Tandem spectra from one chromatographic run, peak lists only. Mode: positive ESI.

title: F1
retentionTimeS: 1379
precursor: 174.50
158.1536,100
149.0228,25
135.1149,20
161.1323,17
57.0688,16
93.0646,15
102.0909,14
170.0954,14
81.0689,13
55.0532,12
159.1553,11
172.1007,11
158.0963,11
69.0694,11
121.0992,10
133.1007,10
152.1400,9
73.0652,9
91.0534,9
95.0832,9
79.0531,9
67.0533,9
153.1272,8
59.0497,8
163.1253,7
163.0372,7
162.1291,7
134.0947,7

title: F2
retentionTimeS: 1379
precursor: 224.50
149.0214,100
81.0695,84
205.1586,78
207.1735,70
189.1628,70
67.0539,69
95.0847,69
197.1868,61
121.1000,57
135.1145,54
93.0708,48
107.0856,47
163.1459,46
123.1152,40
145.1022,37
109.0996,36
133.0999,36
135.0779,35
147.1154,34
161.1308,33
79.0530,32
119.0846,32
195.1354,32
163.1117,31
105.0690,29
69.0698,28
215.1784,28
137.1288,26

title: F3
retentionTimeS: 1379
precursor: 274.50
149.0249,100
270.2824,24
81.0700,18
95.0859,15
251.2032,13
67.0546,12
263.2411,11
150.0288,9
135.1175,9
123.1176,8
205.0874,8
245.2256,7
121.1022,7
109.1027,7
133.1025,6
137.1333,6
57.0702,6
69.0705,5
256.3003,5
253.2552,5
161.1356,5
252.2089,5
271.2842,5
107.0856,5
147.1182,4
119.0873,4
79.0551,4
149.1355,4

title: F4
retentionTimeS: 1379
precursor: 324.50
281.2478,100
263.2375,41
282.2532,40
299.2629,40
168.1739,33
198.1489,33
321.2820,31
291.2323,31
95.0857,31
81.0699,25
135.1191,25
133.1007,24
131.0842,24
312.3618,23
119.0877,23
121.1017,22
305.2502,21
277.2209,21
109.1018,21
185.1198,21
245.2290,21
279.2325,19
295.2322,19
317.2531,19
97.1012,18
297.2497,17
71.0877,17
161.1308,17

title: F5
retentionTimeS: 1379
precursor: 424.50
405.3694,100
403.3557,86
415.3578,62
413.3391,46
401.3408,34
417.3512,27
409.3256,26
406.3745,25
421.3477,25
391.3552,20
171.1377,20
414.3461,19
407.3580,18
404.3615,18
416.3593,16
419.3474,16
283.2669,16
389.3485,15
402.3419,15
411.3249,15
383.2918,15
319.2733,15
407.3208,15
420.3575,14
293.2299,14
281.2445,13
245.2201,12
418.3405,11

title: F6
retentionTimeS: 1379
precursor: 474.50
459.3786,100
441.3712,78
433.3646,70
415.3550,55
463.3581,36
469.3905,36
431.3725,31
467.3839,30
460.3850,30
417.3701,28
457.3662,28
442.3701,25
461.3763,22
439.3528,22
451.3636,21
434.3737,18
465.3662,18
416.3639,17
450.3659,17
317.2501,15
405.3716,15
423.3636,14
458.3682,13
357.2856,12
347.2920,12
443.3749,12
440.3644,12
393.3713,12

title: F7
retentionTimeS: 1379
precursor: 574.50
557.4583,100
558.4642,46
559.4711,42
563.4319,22
555.4479,19
561.4834,16
279.2346,14
560.4778,14
539.4536,12
556.4426,12
281.2466,10
561.4079,10
559.3822,10
521.4326,10
564.4401,9
571.4388,8
317.2716,8
557.3619,8
558.3654,7
550.4626,7
550.6252,7
565.4411,7
560.3817,7
562.4979,6
562.4155,6
541.4537,6
551.3746,6
553.4248,5

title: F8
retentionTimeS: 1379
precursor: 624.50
607.4387,100
593.4833,97
610.1882,88
616.4577,86
615.4527,84
575.4649,81
613.4341,73
605.4228,67
576.4741,59
614.4399,56
611.1963,54
557.4559,53
355.0720,47
611.4171,45
609.4730,40
617.4688,40
594.4858,38
608.4623,34
613.5091,33
612.1984,32
591.4412,29
603.4072,29
595.4839,29
558.4674,26
602.5080,26
620.4651,26
606.4240,25
356.0702,25

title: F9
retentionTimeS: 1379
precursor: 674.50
663.4556,100
664.4530,57
607.3870,41
551.3241,34
495.2627,27
608.3919,15
552.3380,13
665.4613,12
651.4630,12
496.2711,6
653.4857,6
609.4033,6
439.1994,5
309.2762,5
652.4731,5
553.3386,4
654.4866,4
430.0863,3
440.2026,3
667.4419,3
429.0882,3
659.4891,3
654.4129,3
652.4247,2
655.3405,2
653.4114,2
425.3144,2
383.1364,2

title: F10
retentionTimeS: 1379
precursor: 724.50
663.4520,100
664.4534,54
702.5786,28
703.4134,28
701.3917,26
453.3416,22
607.3773,22
713.5024,19
551.3430,19
702.4048,19
309.2793,19
440.3002,15
695.4545,14
701.4280,9
147.0704,8
411.3145,7
703.4735,5
496.2585,4
177.1128,2
59.0596,1

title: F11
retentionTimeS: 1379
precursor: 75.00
60.0428,100
59.0478,45
69.0423,29
53.0378,18
67.0564,18
51.0231,17
72.0426,15
61.0393,14
58.0642,13
70.0625,13
53.0007,12
72.0797,9
65.0383,8
73.0643,7
58.0277,6
55.0527,6
68.0465,5
56.0496,4
61.0257,4
54.0294,3
50.0179,3
66.0364,2
60.0798,1
73.0810,1
65.0019,1

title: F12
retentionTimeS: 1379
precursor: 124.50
122.0958,100
109.0097,69
93.0569,67
77.0379,61
73.0636,60
65.0379,53
59.0482,49
107.0719,38
109.0790,38
114.0897,37
108.0782,31
91.0523,30
79.0520,30
121.0850,29
72.0789,25
106.0652,25
60.0442,25
110.0605,22
103.0516,22
118.0655,20
120.0809,19
80.0512,18
100.0745,17
92.0470,17
67.0443,17
94.0623,17
116.0657,16
78.0326,16

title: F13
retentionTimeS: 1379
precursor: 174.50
158.1528,100
149.0225,23
135.1133,22
159.1564,13
93.0612,13
170.0948,13
152.1417,13
158.0970,12
102.0920,12
133.0992,11
161.1288,11
172.0995,10
107.0841,10
57.0694,9
69.0687,9
73.0649,8
91.0525,8
117.0577,8
81.0691,8
164.1425,7
79.0522,7
67.0530,7
95.0854,7
153.1269,7
119.0848,7
163.0358,6
97.1021,6
165.1366,5

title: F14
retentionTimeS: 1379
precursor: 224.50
81.0693,100
149.0235,97
207.1736,91
205.1596,88
95.0856,84
197.1906,80
67.0545,79
135.1165,76
189.1639,69
93.0691,64
133.1004,58
109.1007,48
79.0538,45
121.1029,44
163.1478,43
107.0851,42
220.1846,42
119.0868,41
55.0541,33
145.1016,32
131.0867,30
69.0695,29
219.1762,28
123.1162,28
167.1067,27
149.0986,27
147.1181,26
91.0555,26

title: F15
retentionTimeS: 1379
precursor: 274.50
149.0248,100
81.0708,28
95.0863,21
67.0550,21
270.2808,21
263.2377,19
251.2027,18
245.2286,14
150.0277,11
135.1194,10
109.1025,10
121.1022,10
57.0705,9
133.1020,9
123.1167,9
69.0706,9
93.0711,8
119.0868,8
137.1335,7
83.0863,7
97.1032,7
147.1182,7
149.1360,7
205.0876,6
55.0552,6
79.0546,6
161.1340,6
71.0858,6

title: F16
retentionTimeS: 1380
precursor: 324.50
281.2486,100
299.2632,36
282.2525,34
307.2489,34
313.2757,33
279.2392,28
263.2381,27
81.0711,25
133.1042,25
121.1021,24
283.2624,23
312.3570,23
264.2389,22
151.0966,21
95.0866,21
57.0697,20
185.1164,19
93.0712,18
149.1335,18
313.2330,18
318.2596,17
245.2279,17
241.1756,17
119.0867,16
247.2439,16
315.2494,16
317.2888,16
175.1509,16

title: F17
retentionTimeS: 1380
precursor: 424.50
405.3700,100
403.3549,87
415.3572,85
413.3409,64
401.3393,57
419.3256,53
407.3288,43
417.3518,38
406.3753,33
404.3550,33
391.3494,31
421.3377,26
389.3365,23
409.3351,23
383.2932,23
420.3365,23
416.3605,21
414.3434,20
283.2635,20
387.3294,18
385.3221,17
171.1380,16
408.3300,16
422.3404,15
405.2953,15
185.1216,14
95.0845,13
395.3297,13

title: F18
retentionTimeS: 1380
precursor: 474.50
459.3821,100
441.3728,83
433.3667,71
415.3567,53
431.3680,51
469.3861,41
460.3834,34
461.3732,33
465.3678,31
442.3733,30
457.3701,30
467.3817,26
439.3572,26
393.3733,25
451.3703,24
417.3687,23
405.3724,22
432.3691,21
434.3703,20
335.2639,18
416.3558,17
463.3673,17
470.3875,17
449.3645,16
447.3554,16
468.3936,16
445.3619,15
413.3409,14

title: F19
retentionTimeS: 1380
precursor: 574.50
557.4565,100
558.4583,38
559.4678,37
555.4427,19
563.4271,18
279.2310,12
560.4744,12
561.4891,11
557.3544,11
556.4436,10
571.4337,9
539.4376,8
558.3594,7
559.3740,7
540.4449,7
541.4602,7
521.4376,6
564.4431,5
553.4256,5
567.4598,5
561.4031,5
522.4515,4
562.3962,4
550.6256,4
462.3682,4
281.2440,4
185.1172,4
389.3413,4

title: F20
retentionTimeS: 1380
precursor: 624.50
610.1843,100
615.4567,100
613.4237,77
575.4629,69
607.4271,68
611.1910,52
612.1829,50
617.4612,49
616.4714,45
355.0721,44
605.4205,42
593.4764,38
606.4252,37
576.4700,37
613.1826,36
609.4656,36
557.4538,35
608.4518,29
417.3576,28
463.3448,24
608.4937,24
592.4706,23
614.4287,23
295.2205,22
435.3491,20
611.3930,20
612.4145,20
595.4877,19

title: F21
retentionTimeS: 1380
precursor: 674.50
663.4515,100
664.4519,56
607.3856,28
495.2617,28
551.3223,26
665.4542,19
653.4742,16
651.5099,12
439.1989,10
552.3193,9
652.4685,9
608.3821,9
662.4763,8
669.4318,6
635.4725,6
309.2822,6
651.4527,5
666.4498,5
496.2611,5
341.0363,5
645.4937,4
429.0849,4
497.2941,3
355.0660,3
383.1316,3
656.4943,3
641.4564,3
608.4183,3

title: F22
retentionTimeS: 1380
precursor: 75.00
60.0436,100
59.0485,40
72.0789,22
69.0442,17
70.0633,15
56.0488,13
53.0372,13
73.0714,13
62.0496,12
65.0376,10
55.0543,9
67.0504,9
61.0376,8
72.0437,8
53.0004,7
52.0294,7
50.0156,5
57.0529,5
51.0216,4
58.0284,3
60.0782,3
58.0658,2
61.0602,2
57.0315,1
54.0367,1

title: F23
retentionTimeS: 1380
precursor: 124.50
73.0636,100
122.0948,96
109.0078,75
93.0549,73
108.0795,72
65.0378,64
59.0476,58
72.0795,50
77.0369,50
106.0634,48
107.0690,44
109.0783,39
91.0528,37
121.0868,31
114.0911,26
60.0439,25
120.0789,24
89.0583,23
79.0526,22
78.0340,22
122.0623,20
100.0748,20
121.0290,19
81.0684,18
55.0537,18
110.0587,17
103.0522,16
117.0595,15

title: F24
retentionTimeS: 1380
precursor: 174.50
158.1540,100
135.1072,22
149.0248,16
159.1572,12
102.0900,12
73.0644,11
93.0644,11
57.0696,10
91.0557,10
170.0960,10
81.0697,10
152.1448,9
59.0480,8
158.0993,7
161.1312,7
133.0997,7
153.1265,7
69.0705,7
172.1041,7
164.1428,6
95.0856,6
156.0789,6
163.1246,6
149.1220,6
115.0529,6
107.0848,5
55.0548,5
67.0546,5

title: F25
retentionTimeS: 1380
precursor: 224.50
149.0226,100
189.1637,64
207.1735,58
81.0690,52
197.1897,50
95.0842,50
205.1568,49
67.0540,48
107.0827,44
133.0995,44
135.1166,40
93.0696,39
119.0846,35
121.1000,33
161.1328,32
163.1487,31
79.0545,29
91.0535,24
220.1808,23
55.0546,22
209.1527,21
145.1041,21
123.1158,20
208.1734,19
151.1075,19
173.0822,17
163.1150,15
149.0933,15

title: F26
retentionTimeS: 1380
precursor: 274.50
149.0231,100
81.0703,17
270.2790,15
95.0858,14
251.2013,14
263.2361,13
150.0265,12
67.0549,12
121.1014,8
135.1159,8
245.2270,8
57.0702,7
123.1168,7
133.0997,7
137.1303,7
161.1317,6
71.0856,6
109.1021,6
205.0860,6
147.1156,5
69.0708,5
55.0551,5
149.1328,5
261.2196,5
119.0856,5
131.0862,5
93.0701,4
83.0860,4

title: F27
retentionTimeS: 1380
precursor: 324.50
281.2477,100
282.2455,58
313.2833,45
263.2356,40
279.2364,39
318.2513,35
283.2625,33
81.0678,32
147.1148,32
312.3597,32
270.2742,31
246.2286,31
317.2543,30
277.2171,30
185.1186,29
217.1570,28
151.1012,27
173.1347,25
303.2896,25
121.0981,25
95.0834,23
295.2169,23
321.2818,23
175.1475,22
245.2292,22
247.2332,22
293.2063,22
69.0679,21

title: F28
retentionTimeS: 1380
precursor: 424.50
405.3717,100
403.3540,83
415.3565,68
413.3387,49
419.3311,45
401.3301,45
409.3284,42
383.3007,29
421.3441,27
404.3614,23
407.3525,22
389.3375,20
406.3712,18
420.3326,18
402.3406,18
411.3239,18
281.2458,17
416.3573,17
414.3506,15
410.3299,14
407.3151,14
418.3242,14
391.3520,13
417.3350,13
417.3690,13
319.2657,12
283.2597,12
171.1365,12

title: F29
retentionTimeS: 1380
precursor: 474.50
441.3750,100
459.3820,95
433.3665,66
467.3806,51
415.3609,47
431.3665,39
460.3862,38
457.3727,36
463.3659,36
469.3939,36
442.3746,34
461.3786,31
465.3677,29
434.3710,22
468.3873,22
439.3634,22
451.3797,21
450.3616,21
470.4021,18
417.3720,17
414.3492,16
413.3561,16
443.3803,16
405.3693,15
317.2543,15
429.0921,15
455.3623,15
391.3552,15

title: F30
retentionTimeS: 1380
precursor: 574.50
557.4539,100
558.4594,44
559.4707,36
555.4383,23
563.4316,19
557.3580,19
559.3766,18
561.4743,17
560.4716,13
539.4459,13
279.2316,12
556.4310,11
551.4711,10
560.3743,9
558.3684,8
571.4440,7
561.3876,7
541.4589,7
553.4233,6
519.4211,6
550.4517,6
540.4479,5
562.4788,5
562.4165,5
532.4457,5
389.3342,5
564.4257,5
165.1291,5

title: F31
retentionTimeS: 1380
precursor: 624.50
615.4506,100
575.4642,81
610.1843,78
613.4228,72
605.4214,60
355.0674,57
611.1829,41
593.4667,40
616.4532,40
557.4529,36
609.4625,34
613.1897,30
610.4810,29
558.4515,29
279.2307,29
618.4683,29
611.4587,29
601.4408,28
576.4575,27
591.4648,25
606.4427,22
617.4661,21
607.4495,21
608.4944,20
356.0714,19
612.1743,18
619.4559,18
607.4051,18

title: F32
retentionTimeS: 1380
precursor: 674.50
663.4523,100
664.4563,45
607.3947,34
551.3226,25
495.2618,23
608.3919,17
665.4560,14
653.4927,12
552.3387,11
654.4993,10
651.4669,10
652.5118,6
650.4675,6
496.2734,5
439.2069,5
609.4044,4
429.0995,4
553.3282,4
652.4617,4
440.2050,3
633.4369,3
397.2421,2
309.2766,2
663.3069,2
383.2324,2
661.4728,2
311.2998,2
295.1010,2

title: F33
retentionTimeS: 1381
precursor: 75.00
60.0442,100
59.0492,56
61.0389,27
53.0383,24
69.0443,23
51.0222,19
65.0371,15
55.0538,9
70.0648,8
59.0619,8
72.0812,8
57.0455,7
53.0040,7
59.8590,6
58.8838,6
56.0492,6
52.0296,6
67.0540,5
60.0801,5
58.0307,4
73.0701,4
50.0152,4
67.0398,3
63.9981,3
58.0664,3
57.0560,3
55.0096,3
53.0169,3

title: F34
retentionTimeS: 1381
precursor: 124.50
122.0944,100
109.0111,89
65.0386,81
73.0645,77
93.0584,70
72.0804,70
59.0494,61
108.0802,61
77.0385,54
109.0820,52
107.0765,41
60.0441,40
114.0898,37
106.0661,35
79.0527,34
91.0559,30
92.0502,30
121.0830,28
80.0503,26
67.0426,26
78.0355,26
94.0641,26
120.0803,25
100.0769,23
103.0548,22
121.0283,22
55.0549,21
61.0406,19

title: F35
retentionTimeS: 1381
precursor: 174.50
158.1539,100
135.1120,21
149.0225,19
102.0919,16
170.0983,15
158.0995,13
159.1588,12
172.0979,10
152.1447,10
107.0830,9
81.0712,9
156.0807,9
93.0652,9
161.1347,9
73.0653,8
55.0545,7
163.0406,7
91.0556,7
119.0850,7
57.0699,7
130.0672,7
117.0610,7
69.0700,7
89.0591,7
95.0861,6
151.1152,6
121.1001,6
157.0859,6

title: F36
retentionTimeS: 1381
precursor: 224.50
207.1722,100
149.0245,89
205.1597,88
189.1657,72
119.0863,67
197.1910,67
95.0858,66
81.0693,64
67.0545,58
121.1017,43
220.1819,42
109.1013,41
107.0852,35
133.1006,35
163.1487,34
135.1181,33
93.0696,32
55.0541,32
79.0533,29
91.0542,28
131.0888,27
137.0970,26
69.0698,26
147.1186,23
206.1691,23
149.1327,22
217.1098,22
123.1149,22

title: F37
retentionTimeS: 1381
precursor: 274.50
149.0229,100
270.2793,22
81.0695,15
67.0543,14
263.2375,13
95.0854,13
251.1998,12
205.0868,10
150.0266,9
109.1016,8
137.1333,8
245.2273,7
123.1183,7
135.1173,7
133.0991,7
271.2823,6
57.0703,6
121.1004,6
93.0692,5
261.2198,5
79.0545,5
149.1350,5
69.0703,5
147.1166,4
256.3027,4
97.1019,4
119.0846,4
173.1345,4

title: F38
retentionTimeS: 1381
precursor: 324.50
281.2468,100
317.2478,50
313.2827,41
307.2422,40
282.2460,38
151.1078,33
309.2196,33
264.2427,30
133.0977,27
283.2598,26
241.1789,26
279.2318,25
295.2279,25
263.2008,24
135.1154,24
147.1178,24
161.1290,24
98.9832,23
270.2834,23
147.0756,23
168.1714,23
304.2968,22
81.0681,22
57.0680,21
246.2272,21
95.0814,20
303.2422,20
319.2766,20

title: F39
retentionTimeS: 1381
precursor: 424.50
405.3705,100
403.3579,67
415.3565,59
409.3341,51
419.3249,49
421.3383,43
413.3454,41
383.2924,37
407.3267,27
401.3398,26
404.3551,25
417.3517,22
389.3408,19
165.0914,17
406.3788,16
293.2153,16
402.3441,16
414.3463,14
420.3434,14
406.3120,14
185.1160,13
171.1392,13
408.3745,13
279.2444,13
307.2670,13
391.3386,12
411.3379,12
133.0971,11

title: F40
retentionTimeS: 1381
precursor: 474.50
459.3811,100
441.3701,81
433.3682,46
415.3560,41
431.3598,41
469.3935,36
416.3533,35
461.3768,34
467.3802,33
464.3615,30
460.3871,30
439.3510,29
457.3587,26
463.3647,24
442.3733,23
397.3387,22
451.3732,21
465.3742,21
458.3729,21
423.3625,20
417.3724,20
455.3871,19
445.1160,17
434.3701,16
405.3628,16
393.3628,15
341.2827,15
468.3770,15

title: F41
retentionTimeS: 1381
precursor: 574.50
557.4507,100
558.4609,48
559.4675,30
555.4365,20
279.2300,17
557.3585,16
561.4867,16
539.4412,15
560.4756,13
559.3688,13
564.4282,10
556.4413,10
553.4072,9
521.4294,9
563.4209,8
541.4554,7
277.2135,7
461.3541,7
550.6235,7
571.4158,6
561.3876,6
537.4265,6
558.3610,5
463.3841,5
373.3479,5
281.2428,5
295.2169,5
533.4482,5

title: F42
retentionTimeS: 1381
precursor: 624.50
613.4369,100
610.1942,74
355.0703,70
575.4704,50
615.4606,48
611.1860,41
605.4320,35
616.4477,33
612.1864,32
608.4748,29
603.4081,25
606.4141,24
576.4645,23
601.4917,20
617.4692,19
557.4534,17
614.4475,17
603.4953,16
594.4709,16
357.0682,15
607.4355,14
593.4900,14
602.3371,14
356.0557,13
573.4550,12
221.0807,11
266.9954,11
607.4099,10

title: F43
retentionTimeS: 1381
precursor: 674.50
663.4438,100
664.4556,46
607.3977,21
495.2675,18
551.3304,16
665.4536,15
608.3972,12
651.4232,6
309.2820,5
496.2636,5
653.5101,5
552.3286,5
609.4020,5
669.4725,5
355.0705,3
425.3224,2
653.4412,2
658.5288,2
440.1978,2
311.2674,2
660.4473,1
656.5118,1
635.3862,1
608.3667,1
440.3651,1
654.4920,1
652.5181,1
651.4572,1

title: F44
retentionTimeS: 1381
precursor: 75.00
60.0431,100
59.0494,45
53.0390,20
70.0628,16
67.0529,13
72.0789,13
65.0369,12
58.0293,11
61.0409,11
55.0525,10
69.0449,10
51.0209,10
56.0513,9
72.0428,6
54.0325,4
53.0033,4
60.0801,4
73.0621,4
68.0529,3
58.0618,3
50.0154,3
53.9941,2
57.0528,2

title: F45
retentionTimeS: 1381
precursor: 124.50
122.0953,100
109.0083,71
77.0367,62
73.0633,56
93.0560,55
108.0815,52
59.0480,52
120.0801,47
65.0368,47
109.0744,45
79.0526,44
60.0438,41
106.0645,35
91.0533,32
121.0851,27
107.0696,23
81.0673,23
119.0637,22
92.0507,22
114.0918,21
55.0538,19
78.0353,17
72.0789,17
94.0678,17
121.0271,16
66.0436,15
122.0618,15
118.0737,14

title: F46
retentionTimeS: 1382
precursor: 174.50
158.1549,100
149.0229,22
102.0910,17
135.1065,15
159.1609,11
158.0986,10
152.1445,10
73.0654,10
170.0967,9
156.0824,9
95.0849,8
57.0698,8
164.1424,8
117.0620,7
93.0653,7
107.0818,7
172.1003,7
121.0946,7
171.1017,7
151.1165,7
157.0824,7
149.1228,7
81.0688,6
163.1258,6
69.0702,6
150.0303,5
91.0531,5
55.0526,5

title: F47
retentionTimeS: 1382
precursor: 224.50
149.0215,100
205.1558,100
197.1894,90
207.1717,81
189.1620,77
95.0833,69
67.0526,58
81.0677,55
107.0847,50
163.1477,42
93.0692,39
133.0982,39
121.0987,36
123.1153,35
220.1769,33
55.0537,33
91.0524,30
147.1135,29
131.0820,29
119.0843,28
161.1302,28
79.0519,27
215.1766,26
69.0680,26
109.0996,25
217.0902,23
135.1160,23
221.1528,22

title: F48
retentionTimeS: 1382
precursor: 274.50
149.0231,100
81.0686,20
263.2361,19
67.0527,17
95.0840,17
270.2784,17
251.2007,12
245.2263,12
135.1158,10
123.1151,9
109.1002,8
57.0693,8
137.1312,8
150.0270,8
121.1003,8
147.1165,7
93.0678,7
205.0856,7
107.0843,6
69.0693,6
161.1341,6
55.0533,6
133.1012,6
149.1346,6
173.1319,5
201.0459,5
79.0534,5
271.2799,5

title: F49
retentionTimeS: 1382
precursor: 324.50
281.2443,100
307.2433,48
291.2291,41
313.2815,38
303.2500,36
277.2130,36
270.2766,35
309.2659,33
301.2626,32
315.2452,32
121.1016,31
185.1165,30
133.1003,30
203.1757,30
264.2400,28
98.9841,27
147.0811,27
221.1762,27
285.2708,26
123.1162,25
95.0882,25
317.2590,25
195.1324,24
293.2034,24
263.2402,24
300.2656,23
321.2804,22
131.0859,22

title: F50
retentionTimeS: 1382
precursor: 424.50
403.3535,100
405.3712,85
401.3403,66
413.3395,60
419.3326,58
415.3499,44
409.3324,43
383.2904,38
407.3244,30
404.3562,30
417.3424,29
405.3046,26
406.3751,25
411.3286,22
340.3245,21
279.2207,19
421.3360,19
391.3430,19
171.1384,18
289.2189,17
408.3404,16
389.3478,16
392.3602,16
402.3448,15
273.2232,15
387.3579,15
321.2738,14
151.0742,14

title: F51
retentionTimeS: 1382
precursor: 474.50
459.3770,100
441.3709,74
433.3671,49
415.3575,34
460.3795,33
467.3804,32
469.3860,30
431.3691,30
405.3707,21
439.3565,19
457.3599,18
461.3619,18
442.3726,17
463.3734,16
449.3654,14
317.2434,14
465.3734,14
263.2314,14
447.3755,14
416.3538,12
451.3751,12
445.3851,12
446.1338,12
417.3690,12
429.3682,11
251.2031,11
393.3749,11
289.2141,11

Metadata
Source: Homo sapiens
Instrument: TripleTOF 5600+
Clinical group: NASH with hepatocellular carcinoma
Method: SWATH positive mode
Material: serum
Study: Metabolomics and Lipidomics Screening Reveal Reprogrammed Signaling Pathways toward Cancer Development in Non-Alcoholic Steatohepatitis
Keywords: NASH, HCC, Cancer, Metabolomics
Repository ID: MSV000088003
